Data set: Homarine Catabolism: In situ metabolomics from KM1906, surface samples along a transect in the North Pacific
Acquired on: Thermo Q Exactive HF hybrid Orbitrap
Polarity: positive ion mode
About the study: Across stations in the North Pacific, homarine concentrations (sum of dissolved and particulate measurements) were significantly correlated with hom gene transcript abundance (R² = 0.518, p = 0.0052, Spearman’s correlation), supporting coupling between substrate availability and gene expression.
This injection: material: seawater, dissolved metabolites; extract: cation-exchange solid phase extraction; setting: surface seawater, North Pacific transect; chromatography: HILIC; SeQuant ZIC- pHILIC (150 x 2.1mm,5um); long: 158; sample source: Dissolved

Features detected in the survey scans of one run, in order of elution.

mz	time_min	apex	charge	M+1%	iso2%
337.153	12.48	4.3e4	-	-	-
89.042	12.48	2.6e4	-	-	-
455.123	12.48	2.2e4	-	-	-
375.139	12.49	4.5e4	-	-	-
515.163	12.49	4.3e4	-	-	-
517.154	12.49	2.0e4	-	-	-
227.082	12.49	2.0e4	-	-	-
431.033	12.49	1.9e4	-	-	-
140.126	12.49	1.7e4	-	-	-
230.175	12.49	1.5e4	-	-	-
543.162	12.51	6.1e4	-	-	-
520.176	12.51	2.7e4	-	-	-
370.184	12.51	2.2e4	-	-	-
242.025	12.51	2.1e4	-	-	-
151.097	12.51	2.1e4	-	-	-
751.073	12.51	2.0e4	-	-	-
133.134	12.51	1.9e4	-	-	-
435.105	12.51	1.9e4	-	-	-
499.186	12.52	1.9e4	-	-	-
374.137	12.52	1.6e4	-	-	-
170.154	12.52	1.5e4	-	-	-
243.059	12.54	5.8e4	-	-	-
60.058	12.54	5.7e4	-	-	-
374.195	12.54	4.6e4	-	-	-
537.145	12.54	3.1e4	-	-	-
392.116	12.54	2.6e4	-	-	-
481.120	12.54	2.5e4	-	-	-
396.395	12.54	2.3e4	-	-	-
355.021	12.54	1.7e4	-	-	-
356.280	12.54	1.7e4	-	-	-
71.050	12.54	1.6e4	-	-	-
227.465	12.54	1.6e4	-	-	-
202.033	12.55	3.5e4	-	-	-
208.050	12.55	2.1e4	-	-	-
75.094	12.55	1.9e4	-	-	-
66.035	12.55	1.9e4	-	-	-
215.164	12.55	1.5e4	-	-	-
184.980	12.57	2.0e4	-	-	-
346.066	12.57	2.0e4	-	-	-
228.998	12.58	6.5e4	-	-	-
311.057	12.58	6.4e4	-	-	-
549.170	12.58	6.4e4	-	-	-
571.152	12.58	6.3e4	-	-	-
265.041	12.58	4.2e4	-	-	-
162.998	12.58	4.2e4	-	-	-
333.039	12.58	3.8e4	-	-	-
544.214	12.58	3.8e4	-	-	-
224.014	12.58	3.7e4	-	-	-
176.067	12.58	2.8e4	-	-	-
329.979	12.58	1.7e4	-	-	-
274.932	12.58	1.7e4	-	-	-
202.144	12.58	1.6e4	-	-	-
155.118	12.58	1.5e4	-	-	-
264.007	12.60	3.2e4	-	-	-
226.047	12.60	2.5e4	-	-	-
109.065	12.60	1.9e4	-	-	-
572.912	12.60	1.6e4	-	-	-
361.028	12.62	2.8e4	-	-	-
218.990	12.62	2.2e4	-	-	-
593.134	12.62	2.1e4	-	-	-
204.979	12.62	1.7e4	-	-	-
229.199	12.62	1.5e4	-	-	-
130.061	12.63	1.5e4	-	-	-
293.031	12.65	2.6e4	-	-	-
383.010	12.65	2.2e4	-	-	-
362.970	12.65	1.7e4	-	-	-
190.057	12.66	5.8e4	-	-	-
258.021	12.66	4.0e4	-	-	-
236.039	12.66	3.0e4	-	-	-
273.986	12.66	2.3e4	-	-	-
194.006	12.66	1.7e4	-	-	-
172.024	12.68	4.4e4	-	-	-
215.988	12.68	3.3e4	-	-	-
232.968	12.68	2.6e4	-	-	-
252.004	12.68	1.5e4	-	-	-
197.009	12.68	1.5e4	-	-	-
137.057	12.69	2.0e4	-	-	-
89.060	12.69	1.9e4	-	-	-
73.040	12.69	1.8e4	-	-	-
70.041	12.69	1.6e4	-	-	-
141.074	12.69	1.5e4	-	-	-
122.007	12.71	3.8e4	-	-	-
412.942	12.71	1.7e4	-	-	-
142.996	12.71	1.5e4	-	-	-
150.091	12.73	1.4e4	-	-	-
278.969	12.74	2.6e4	-	-	-
329.280	12.74	1.8e4	-	-	-
438.829	12.76	2.3e4	-	-	-
278.995	12.76	2.1e4	-	-	-
93.070	12.76	1.5e4	-	-	-
96.958	12.77	6.6e4	-	-	-
356.280	12.77	1.9e4	-	-	-
294.877	12.77	1.6e4	-	-	-
358.202	12.77	1.6e4	-	-	-
301.885	12.79	1.6e4	-	-	-
353.906	12.80	2.8e4	-	-	-
396.395	12.80	2.1e4	-	-	-
153.127	12.80	1.5e4	-	-	-
212.055	12.80	1.5e4	-	-	-
140.107	12.80	1.5e4	-	-	-
300.885	12.82	8.0e4	-	-	-
240.918	12.82	6.4e4	-	-	-
268.893	12.82	3.5e4	-	-	-
296.918	12.82	2.3e4	-	-	-
202.933	12.82	2.1e4	-	-	-
169.086	12.82	2.0e4	-	-	-
423.904	12.82	1.8e4	-	-	-
369.135	12.82	1.6e4	-	-	-
136.076	12.82	1.6e4	-	-	-
122.060	12.82	1.6e4	-	-	-
198.950	12.82	1.5e4	-	-	-
252.046	12.82	1.5e4	-	-	-
197.154	12.82	1.5e4	-	-	-
275.928	12.84	4.4e4	-	-	-
335.978	12.84	3.9e4	-	-	-
380.859	12.84	2.4e4	-	-	-
117.103	12.84	1.9e4	-	-	-
480.862	12.84	1.8e4	-	-	-
340.348	12.84	1.8e4	-	-	-
219.936	12.84	1.6e4	-	-	-
185.117	12.84	1.6e4	-	-	-
234.918	12.85	8.7e4	-	-	-
356.881	12.85	8.3e4	1	24	-
315.921	12.85	4.3e4	-	-	-
274.910	12.85	2.9e4	-	-	-
300.977	12.85	2.3e4	-	-	-
252.144	12.85	1.5e4	-	-	-
556.843	12.87	2.5e4	-	-	-
124.041	12.87	2.0e4	-	-	-
202.180	12.87	1.9e4	-	-	-
95.019	12.87	1.9e4	-	-	-
381.298	12.87	1.6e4	-	-	-
416.847	12.88	2.9e4	-	-	-
133.134	12.88	1.9e4	-	-	-
452.881	12.88	1.7e4	-	-	-
171.960	12.88	1.6e4	-	-	-
128.082	12.88	1.6e4	-	-	-
338.870	12.90	3.9e4	-	-	-
479.864	12.90	3.5e4	-	-	-
316.955	12.90	2.4e4	-	-	-
128.107	12.90	1.9e4	-	-	-
299.943	12.90	1.8e4	-	-	-
256.165	12.90	1.7e4	-	-	-
298.909	12.90	1.6e4	-	-	-
208.934	12.90	1.5e4	-	-	-
104.107	12.91	5.8e4	-	-	-
274.894	12.91	3.3e4	-	-	-
272.143	12.91	1.5e4	-	-	-
358.877	12.93	2.0e4	-	-	-
235.081	12.93	1.4e4	-	-	-
280.900	12.95	2.8e4	-	-	-
141.074	12.95	1.7e4	-	-	-
249.185	12.95	1.6e4	-	-	-
140.959	12.96	7.3e4	-	-	-
203.956	12.96	7.1e4	-	-	-
378.863	12.96	4.1e4	-	-	-
482.837	12.96	2.7e4	-	-	-
375.887	12.96	2.4e4	-	-	-
318.896	12.96	1.8e4	-	-	-
368.098	12.96	1.5e4	-	-	-
560.814	12.96	1.5e4	-	-	-
458.914	12.98	1.8e4	-	-	-
107.061	12.99	1.6e4	-	-	-
620.781	12.99	1.5e4	-	-	-
186.185	13.01	1.8e4	-	-	-
186.944	13.02	2.8e4	-	-	-
476.891	13.02	2.4e4	-	-	-
198.185	13.02	2.1e4	-	-	-
191.128	13.02	1.8e4	-	-	-
314.886	13.02	1.8e4	-	-	-
295.973	13.02	1.6e4	-	-	-
315.301	13.02	1.6e4	-	-	-
136.950	13.04	3.4e4	-	-	-
322.867	13.04	1.9e4	-	-	-
185.117	13.04	1.7e4	-	-	-
314.147	13.04	1.5e4	-	-	-
401.887	13.06	6.5e4	-	-	-
141.047	13.06	1.7e4	-	-	-
252.046	13.06	1.5e4	-	-	-
230.175	13.07	1.5e4	-	-	-
319.930	13.07	1.5e4	-	-	-
357.099	13.09	1.5e4	-	-	-
159.065	13.10	1.5e4	-	-	-
477.869	13.12	1.9e4	-	-	-
211.097	13.12	1.7e4	-	-	-
166.065	13.13	1.9e4	-	-	-
478.866	13.15	7.6e4	-	-	-
422.870	13.15	4.3e4	-	-	-
552.871	13.15	3.9e4	-	-	-
383.877	13.15	2.0e4	-	-	-
364.867	13.15	1.6e4	-	-	-
404.859	13.15	1.6e4	-	-	-
178.993	13.17	2.5e4	-	-	-
596.879	13.18	1.7e4	-	-	-
179.010	13.18	1.6e4	-	-	-
158.118	13.18	1.5e4	-	-	-
440.906	13.20	2.1e4	-	-	-
191.988	13.21	2.9e4	-	-	-
393.958	13.21	2.2e4	-	-	-
553.871	13.21	1.7e4	-	-	-
154.086	13.21	1.7e4	-	-	-
76.076	13.21	1.6e4	-	-	-
502.881	13.26	2.1e4	-	-	-
360.181	13.28	1.5e4	-	-	-
390.964	13.29	2.9e4	-	-	-
129.957	13.29	2.1e4	-	-	-
288.290	13.29	1.7e4	-	-	-
373.950	13.29	1.6e4	-	-	-
399.891	13.31	6.2e4	-	-	-
120.973	13.32	2.6e4	-	-	-
452.881	13.32	2.1e4	-	-	-
416.862	13.32	2.0e4	-	-	-
435.951	13.32	1.8e4	-	-	-
151.097	13.32	1.7e4	-	-	-
574.853	13.32	1.7e4	-	-	-
106.066	13.34	2.3e4	-	-	-
85.051	13.36	6.8e4	-	-	-
120.056	13.36	4.6e4	-	-	-
137.057	13.36	4.0e4	-	-	-
69.045	13.36	3.2e4	-	-	-
70.041	13.36	2.7e4	-	-	-
113.046	13.36	2.7e4	-	-	-
159.022	13.36	2.6e4	-	-	-
86.097	13.36	2.5e4	-	-	-
97.051	13.36	2.3e4	-	-	-
144.081	13.36	1.8e4	-	-	-
121.051	13.36	1.7e4	-	-	-
109.076	13.36	1.6e4	-	-	-
60.058	13.37	6.0e4	-	-	-
96.056	13.37	5.1e4	-	-	-
298.903	13.37	2.3e4	-	-	-
116.082	13.37	1.8e4	-	-	-
212.936	13.37	1.7e4	-	-	-
202.180	13.37	1.6e4	-	-	-
92.071	13.37	1.6e4	-	-	-
115.051	13.37	1.5e4	-	-	-
165.068	13.37	1.5e4	-	-	-
469.939	13.39	5.8e4	-	-	-
108.045	13.39	1.8e4	-	-	-
178.123	13.39	1.6e4	-	-	-
340.348	13.39	1.6e4	-	-	-
212.033	13.39	1.6e4	-	-	-
81.071	13.40	1.5e4	-	-	-
547.916	13.42	1.8e4	-	-	-
175.054	13.42	1.5e4	-	-	-
344.892	13.43	1.9e4	-	-	-
334.090	13.43	1.6e4	-	-	-
222.964	13.45	4.6e4	-	-	-
397.916	13.45	4.6e4	-	-	-
124.042	13.45	1.9e4	-	-	-
323.910	13.45	1.8e4	-	-	-
195.088	13.45	1.8e4	-	-	-
210.196	13.45	1.7e4	-	-	-
135.067	13.45	1.5e4	-	-	-
97.085	13.46	2.1e4	-	-	-
578.868	13.46	1.5e4	-	-	-
139.075	13.46	1.5e4	-	-	-
475.894	13.48	3.4e4	-	-	-
356.279	13.48	2.0e4	-	-	-
218.009	13.48	2.0e4	-	-	-
227.463	13.48	1.8e4	-	-	-
73.040	13.48	1.6e4	-	-	-
172.097	13.48	1.6e4	-	-	-
244.947	13.50	2.2e4	-	-	-
122.060	13.50	1.7e4	-	-	-
268.947	13.50	1.6e4	-	-	-
200.983	13.51	5.7e4	-	-	-
402.885	13.51	4.5e4	-	-	-
398.913	13.51	2.9e4	-	-	-
186.185	13.51	1.8e4	-	-	-
357.973	13.51	1.7e4	-	-	-
460.855	13.51	1.6e4	-	-	-
363.002	13.51	1.5e4	-	-	-
164.930	13.53	3.9e4	-	-	-
321.914	13.53	2.2e4	-	-	-
242.907	13.53	2.2e4	-	-	-
129.091	13.53	1.5e4	-	-	-
101.080	13.53	1.5e4	-	-	-
367.957	13.56	1.7e4	-	-	-
159.065	13.56	1.7e4	-	-	-
151.097	13.56	1.5e4	-	-	-
155.118	13.56	1.5e4	-	-	-
317.943	13.57	1.7e4	-	-	-
582.839	13.61	1.9e4	-	-	-
656.846	13.61	1.5e4	-	-	-
423.904	13.61	1.5e4	-	-	-
217.950	13.61	1.5e4	-	-	-
392.960	13.62	3.1e4	-	-	-
112.095	13.62	1.9e4	-	-	-
171.102	13.62	1.9e4	-	-	-
186.953	13.64	2.0e4	-	-	-
480.861	13.64	1.9e4	-	-	-
600.850	13.64	1.8e4	-	-	-
375.938	13.64	1.6e4	-	-	-
322.910	13.70	8.5e4	-	-	-
142.948	13.70	7.1e4	-	-	-
395.920	13.70	4.5e4	-	-	-
357.099	13.70	1.9e4	-	-	-
276.921	13.70	1.8e4	-	-	-
596.879	13.70	1.7e4	-	-	-
382.877	13.72	6.1e4	1	28	-
304.900	13.72	3.1e4	-	-	-
362.929	13.72	2.2e4	-	-	-
356.279	13.72	1.8e4	-	-	-
404.859	13.72	1.6e4	-	-	-
435.951	13.72	1.6e4	-	-	-
188.128	13.72	1.5e4	-	-	-
504.862	13.72	1.5e4	-	-	-
220.925	13.73	6.5e4	-	-	-
473.897	13.73	2.9e4	-	-	-
141.047	13.73	2.0e4	-	-	-
178.123	13.73	1.8e4	-	-	-
296.918	13.73	1.7e4	-	-	-
169.086	13.73	1.6e4	-	-	-
88.087	13.73	1.6e4	-	-	-
244.933	13.75	2.2e4	-	-	-
166.050	13.75	1.8e4	-	-	-
130.061	13.75	1.7e4	-	-	-
147.080	13.75	1.6e4	-	-	-
440.906	13.76	1.9e4	-	-	-
227.463	13.79	1.7e4	-	-	-
272.143	13.79	1.7e4	-	-	-
457.880	13.81	3.3e4	-	-	-
380.895	13.83	1.8e4	-	-	-
213.160	13.84	1.7e4	-	-	-
284.921	13.87	1.7e4	-	-	-
525.906	13.87	1.5e4	-	-	-
360.181	13.87	1.5e4	-	-	-
364.027	13.89	6.2e4	-	-	-
456.883	13.89	3.1e4	-	-	-
248.961	13.89	2.3e4	-	-	-
194.988	13.89	1.8e4	-	-	-
289.987	13.89	1.6e4	-	-	-
270.041	13.90	5.0e4	-	-	-
321.967	13.90	4.7e4	-	-	-
542.915	13.90	4.2e4	-	-	-
262.939	13.90	4.1e4	-	-	-
313.984	13.90	3.3e4	-	-	-
420.930	13.90	2.6e4	-	-	-
362.993	13.90	2.3e4	-	-	-
109.065	13.90	1.8e4	-	-	-
318.939	13.92	5.5e4	1	30	-
524.904	13.92	5.2e4	-	-	-
602.881	13.92	3.8e4	-	-	-
319.107	13.92	3.1e4	-	-	-
364.935	13.92	2.7e4	-	-	-
444.003	13.92	2.0e4	-	-	-
366.924	13.92	1.8e4	-	-	-
308.939	13.94	4.8e4	-	-	-
286.957	13.94	4.3e4	-	-	-
387.939	13.94	2.9e4	-	-	-
642.874	13.94	2.4e4	-	-	-
624.862	13.94	1.7e4	-	-	-
414.929	13.94	1.7e4	-	-	-
604.876	13.94	1.6e4	-	-	-
309.973	13.95	4.3e4	-	-	-
465.986	13.95	4.2e4	-	-	-
448.959	13.95	3.0e4	-	-	-
329.018	13.95	2.3e4	-	-	-
348.050	13.95	1.9e4	-	-	-
323.001	13.95	1.7e4	-	-	-
136.076	13.95	1.6e4	-	-	-
442.913	13.95	1.5e4	-	-	-
230.175	13.95	1.5e4	-	-	-
93.045	13.97	2.0e4	-	-	-
266.955	13.98	1.9e4	-	-	-
244.973	13.98	1.5e4	-	-	-
543.915	13.98	1.5e4	-	-	-
461.030	14.00	2.2e4	-	-	-
500.891	14.03	2.9e4	-	-	-
96.056	14.05	4.4e4	-	-	-
382.130	14.05	2.3e4	-	-	-
578.868	14.05	1.7e4	-	-	-
329.280	14.05	1.6e4	-	-	-
289.248	14.05	1.5e4	-	-	-
518.902	14.06	1.6e4	-	-	-
106.066	14.06	1.5e4	-	-	-
77.039	14.08	3.0e4	-	-	-
365.106	14.08	1.7e4	-	-	-
357.973	14.08	1.6e4	-	-	-
87.092	14.09	6.8e4	-	-	-
124.041	14.09	2.1e4	-	-	-
547.915	14.09	1.5e4	-	-	-
358.201	14.09	1.4e4	-	-	-
522.873	14.11	1.5e4	-	-	-
70.041	14.11	1.5e4	-	-	-
105.070	14.12	1.6e4	-	-	-
186.953	14.12	1.5e4	-	-	-
153.128	14.14	1.8e4	-	-	-
116.082	14.14	1.5e4	-	-	-
230.917	14.16	2.2e4	-	-	-
295.973	14.16	2.0e4	-	-	-
423.904	14.16	1.6e4	-	-	-
279.903	14.16	1.6e4	-	-	-
81.070	14.16	1.5e4	-	-	-
232.985	14.17	4.1e4	-	-	-
191.958	14.17	1.9e4	-	-	-
268.926	14.17	1.8e4	-	-	-
277.098	14.17	1.6e4	-	-	-
196.941	14.19	3.3e4	-	-	-
